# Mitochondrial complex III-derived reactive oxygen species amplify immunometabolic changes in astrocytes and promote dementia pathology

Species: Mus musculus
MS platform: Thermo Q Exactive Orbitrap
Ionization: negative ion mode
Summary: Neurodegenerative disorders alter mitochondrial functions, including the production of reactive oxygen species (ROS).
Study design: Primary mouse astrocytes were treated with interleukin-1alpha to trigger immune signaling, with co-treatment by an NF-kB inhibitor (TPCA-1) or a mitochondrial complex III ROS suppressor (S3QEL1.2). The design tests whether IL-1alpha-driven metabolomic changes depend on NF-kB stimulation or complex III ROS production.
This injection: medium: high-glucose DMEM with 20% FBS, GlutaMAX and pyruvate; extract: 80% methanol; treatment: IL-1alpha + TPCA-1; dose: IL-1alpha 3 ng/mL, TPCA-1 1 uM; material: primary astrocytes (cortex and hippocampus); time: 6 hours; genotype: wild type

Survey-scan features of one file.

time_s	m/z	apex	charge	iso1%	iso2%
674	272.089	5.7e5	-	-	-
676	306.076	1.0e8	1	11	4
676	390.038	1.0e6	1	13	36
676	796.226	5.4e5	1	30	14
676	101.024	5.0e5	-	-	-
677	248.033	4.6e5	1	11	-
678	613.160	1.9e6	1	25	10
678	324.093	6.5e5	1	15	-
678	635.143	5.1e5	1	29	-
679	119.035	2.5e6	-	-	-
679	124.040	9.0e5	-	-	-
679	88.040	7.4e5	-	-	-
680	112.999	8.1e5	1	6	-
680	403.059	4.2e5	-	-	-
680	127.015	4.1e5	1	9	-
682	304.115	5.9e6	1	12	2
682	328.058	9.1e5	-	-	-
683	160.061	7.2e5	-	-	-
684	88.004	7.2e5	-	-	-
685	247.093	4.5e6	1	10	1
686	593.143	3.0e6	1	22	9
687	146.046	1.1e8	1	6	1
687	102.056	2.7e6	1	4	-
687	141.017	1.5e6	-	-	-
687	88.040	8.0e5	-	-	-
687	88.004	6.7e5	-	-	-
687	147.043	4.3e5	-	-	-
689	315.081	9.0e5	1	14	-
689	129.039	6.5e5	1	9	-
689	101.024	5.7e5	-	-	-
689	124.007	5.4e5	-	-	-
690	308.098	1.4e6	1	12	-
690	455.095	4.6e5	1	15	-
691	286.060	5.8e7	1	9	4
691	166.018	4.1e6	1	5	4
691	573.127	7.0e5	1	19	8
691	146.051	4.5e5	-	-	-
692	155.002	1.2e6	1	3	-
692	595.109	5.9e5	1	23	10
693	196.028	1.7e6	1	7	5
693	142.051	1.3e6	-	-	-
695	160.061	3.0e7	1	7	1
696	218.067	7.9e5	1	10	-
696	116.072	7.3e5	1	8	-
699	124.040	9.1e5	-	-	-
699	122.025	4.9e5	-	-	-
701	119.035	2.4e6	-	-	-
701	114.020	5.4e5	-	-	-
702	133.033	2.3e6	1	2	-
702	161.045	1.1e6	-	-	-
702	88.040	1.1e6	1	3	-
703	132.030	4.9e7	1	0	1
703	110.985	1.4e6	-	-	-
703	231.062	8.9e5	1	9	-
703	115.004	7.3e5	-	-	-
703	188.962	5.1e5	-	-	-
703	287.050	5.1e5	-	-	-
705	188.056	1.9e6	1	8	-
707	261.072	1.2e6	1	10	-
707	300.048	5.9e5	1	15	-
709	165.019	4.7e5	-	-	-
710	273.038	1.9e7	1	8	2
710	161.045	3.3e6	1	7	-
710	266.014	1.0e6	-	-	-
710	194.906	7.4e5	-	-	-
710	208.934	4.8e5	-	-	-
713	291.048	5.8e5	1	11	-
714	162.041	1.6e7	1	6	1
714	144.030	6.0e6	1	6	1
714	350.089	2.4e6	1	12	3
714	141.017	2.1e6	1	5	-
714	308.098	1.0e6	1	13	-
714	349.093	6.3e5	-	-	-
714	122.025	5.3e5	-	-	-
714	278.981	5.0e5	1	9	-
714	116.928	4.6e5	-	-	-
715	239.077	3.7e7	1	9	2
715	215.033	3.4e7	1	7	33
715	179.056	2.8e7	1	7	1
715	201.025	1.9e6	-	-	-
715	225.061	6.2e5	1	8	-
715	222.015	4.2e5	1	12	-
716	140.012	8.8e6	-	-	-
716	367.105	3.1e6	1	14	3
716	124.040	9.9e5	-	-	-
716	275.125	9.1e5	1	12	-
716	320.075	8.1e5	1	12	-
716	334.054	5.8e5	1	8	-
716	281.031	5.5e5	1	27	92
716	95.976	4.2e5	-	-	-
718	171.006	1.9e7	1	3	1
718	200.056	2.1e6	1	8	-
718	258.038	1.2e6	1	7	-
718	203.067	1.1e6	1	8	-
718	218.067	8.5e5	1	8	-
718	366.108	7.9e5	-	-	-
718	351.069	6.0e5	1	11	-
718	253.050	4.7e5	1	11	-
718	312.025	4.6e5	-	-	-
719	196.072	1.4e6	1	8	-
